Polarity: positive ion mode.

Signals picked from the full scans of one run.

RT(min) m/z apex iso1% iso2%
2.94 507.863 8.1e3 - -
2.94 652.371 8.0e3 68 -
2.94 541.285 7.7e3 - -
2.94 503.659 7.0e3 - -
2.94 591.280 6.5e3 - -
2.94 613.279 6.3e3 - -
2.94 661.313 6.0e3 - -
2.94 515.955 5.8e3 99 -
2.94 633.318 5.3e3 - -
2.94 516.950 5.3e3 - -
2.94 410.240 5.2e3 - -
2.95 578.287 2.7e4 88 -
2.95 514.804 2.6e4 57 -
2.95 579.283 1.1e4 - -
2.95 473.508 8.8e3 72 -
2.95 618.827 8.6e3 70 -
2.95 443.707 6.8e3 - -
2.95 648.666 5.4e3 - -
2.95 345.899 2.5e4 35 -
2.95 346.149 2.0e4 - -
2.95 626.804 1.6e4 31 -
2.95 690.784 1.5e4 64 -
2.95 598.779 1.5e4 67 -
2.95 442.536 1.3e4 71 -
2.95 434.719 1.3e4 - -
2.95 448.431 1.1e4 58 -
2.95 371.520 9.6e3 60 -
2.95 412.887 8.9e3 - -
2.95 443.458 8.8e3 - -
2.95 682.796 8.5e3 85 -
2.95 709.760 7.0e3 - -
2.95 556.774 6.9e3 - -
2.95 443.698 6.4e3 - -
2.95 455.535 5.4e3 79 -
2.95 411.839 5.3e3 63 -
2.96 548.792 6.5e3 67 -
2.96 357.476 6.2e3 54 -
2.96 516.740 6.1e3 - -
2.96 422.557 6.8e3 - -
2.96 550.972 6.2e3 - -
2.97 120.081 2.4e4 - -
2.97 761.142 9.9e3 49 -
2.97 574.806 6.2e3 - -
2.97 608.914 5.9e3 - -
2.97 609.519 5.7e3 - -
2.97 760.898 5.4e3 - -
2.98 621.648 1.7e4 91 -
2.98 564.355 1.4e4 - -
2.98 522.204 1.3e4 50 -
2.98 884.510 1.1e4 - -
2.98 609.119 1.0e4 - -
2.98 483.549 8.9e3 86 -
2.98 734.341 7.6e3 - -
2.98 906.498 7.5e3 46 -
2.98 442.763 7.5e3 - -
2.98 503.229 6.9e3 - -
2.98 719.012 6.5e3 108 -
2.98 348.474 5.4e3 - -
2.98 461.736 5.4e3 - -
2.98 663.690 2.0e4 - -
2.98 524.265 1.8e4 50 -
2.98 475.268 1.5e4 57 -
2.98 498.522 1.3e4 - -
2.98 664.022 1.2e4 - -
2.98 478.202 1.0e4 53 -
2.98 465.228 7.5e3 - -
2.98 464.719 6.7e3 - -
2.98 526.906 6.1e3 - -
2.98 526.579 5.9e3 - -
2.98 664.356 5.7e3 - -
2.98 303.066 5.2e3 - -
2.98 474.906 5.2e3 - -
2.99 405.526 3.5e4 64 -
2.99 917.445 3.3e4 92 -
2.99 624.622 2.9e4 115 -
2.99 666.548 1.6e4 - -
2.99 375.376 1.6e4 - -
2.99 284.092 1.5e4 - -
2.99 375.177 1.4e4 - -
2.99 648.334 1.3e4 34 -
2.99 469.469 1.1e4 - -
2.99 676.383 1.1e4 - -
2.99 478.452 9.7e3 - -
2.99 637.267 9.2e3 96 -
2.99 441.292 9.2e3 - -
2.99 464.972 9.2e3 - -
2.99 619.624 8.5e3 79 -
2.99 666.145 8.3e3 - -
2.99 535.608 7.8e3 81 -
2.99 666.945 7.7e3 - -
2.99 936.422 7.1e3 108 -
2.99 575.307 5.6e3 - -
2.99 711.857 5.5e3 97 -
2.99 628.331 5.2e3 - -
3.00 666.348 1.8e4 - -
3.00 666.747 1.3e4 - -
3.00 436.915 1.2e4 - -
3.00 437.257 1.2e4 - -
3.00 357.669 9.9e3 33 -
3.00 607.789 9.1e3 - -
3.00 555.462 8.7e3 - -
3.00 555.788 5.9e3 - -
3.00 555.290 5.2e3 119 -
3.00 432.224 2.4e4 48 -
3.00 654.864 1.5e4 - -
3.00 664.664 1.4e4 100 -
3.00 611.311 6.2e3 55 -
3.00 553.799 5.9e3 - -
3.01 432.477 2.4e4 - -
3.01 575.962 1.1e4 106 -
3.01 362.841 8.9e3 73 -
3.01 177.953 5.9e3 - -
3.01 576.636 5.3e3 - -
3.01 539.960 1.7e4 - -
3.01 237.206 1.4e4 - -
3.01 473.409 9.4e3 - -
3.01 596.796 9.4e3 65 -
3.01 540.626 7.6e3 - -
3.01 711.966 6.4e3 - -
3.01 809.428 5.6e3 52 -
3.02 316.051 2.0e4 - -
3.02 198.939 1.8e4 - -
3.02 188.919 1.4e4 - -
3.02 273.954 1.2e4 - -
3.02 608.785 1.0e4 - -
3.02 231.907 1.0e4 - -
3.02 482.218 2.2e4 84 -
3.02 352.834 1.7e4 - -
3.02 508.028 1.6e4 - -
3.02 507.774 1.5e4 - -
3.02 361.916 1.2e4 - -
3.02 362.165 9.8e3 - -
3.02 272.936 8.6e3 - -
3.02 677.029 6.0e3 69 -
3.03 692.635 7.6e3 - -
3.03 409.535 2.5e4 65 -
3.03 627.795 1.6e4 25 -
3.03 613.791 1.3e4 67 -
3.03 579.247 1.2e4 89 -
3.03 605.812 1.2e4 68 -
3.03 770.890 1.1e4 82 -
3.03 636.317 8.5e3 - -
3.03 841.407 8.1e3 105 -
3.03 624.787 6.5e3 - -
3.03 467.910 6.5e3 46 -
3.03 763.378 6.4e3 - -
3.03 763.580 5.7e3 - -
3.03 760.882 5.6e3 - -
3.03 763.177 5.1e3 - -
3.04 547.947 2.0e4 140 -
3.04 849.390 1.5e4 96 -
3.04 561.273 1.2e4 74 -
3.04 523.285 9.6e3 33 -
3.04 608.381 9.5e3 - -
3.04 434.690 9.3e3 46 -
3.04 616.801 8.5e3 89 -
3.04 421.457 8.2e3 - -
3.04 425.956 8.1e3 - -
3.04 583.297 7.9e3 - -
3.04 523.030 7.7e3 86 -
3.04 868.363 6.5e3 103 -
3.04 613.333 6.4e3 - -
3.04 573.919 5.1e3 - -
3.04 547.266 2.4e4 - -
3.04 497.577 2.0e4 82 -
3.04 572.249 1.4e4 79 -
3.04 120.080 1.2e4 - -
3.04 390.547 8.1e3 72 -
3.04 373.436 6.7e3 - -
3.04 462.985 5.5e3 - -
3.05 665.348 2.5e4 - -
3.05 488.230 1.5e4 81 -
3.05 429.440 1.5e4 50 -
3.05 838.887 1.4e4 90 -
3.05 429.691 1.2e4 - -
3.05 352.151 1.1e4 41 -
3.05 647.994 6.1e3 123 -
3.05 498.503 2.0e4 - -
3.05 498.757 1.3e4 - -
3.05 528.258 9.9e3 - -
3.05 623.336 9.0e3 - -
3.05 527.590 8.7e3 71 -
3.05 664.344 8.6e3 - -
3.05 499.004 5.7e3 - -
3.05 395.946 5.7e3 - -
3.05 409.677 5.4e3 - -
3.05 400.690 5.2e3 - -
3.06 798.867 1.5e4 80 -
3.06 643.316 1.3e4 - -
3.06 545.561 1.2e4 74 -
3.06 524.940 1.1e4 83 -
3.06 790.885 7.9e3 71 -
3.06 623.588 7.9e3 - -
3.06 457.264 7.5e3 - -
3.06 679.365 7.2e3 - -
3.06 736.388 7.1e3 - -
3.06 623.089 5.9e3 - -
3.06 457.006 5.9e3 - -
3.06 633.820 2.9e4 41 -
3.06 540.292 2.6e4 - -
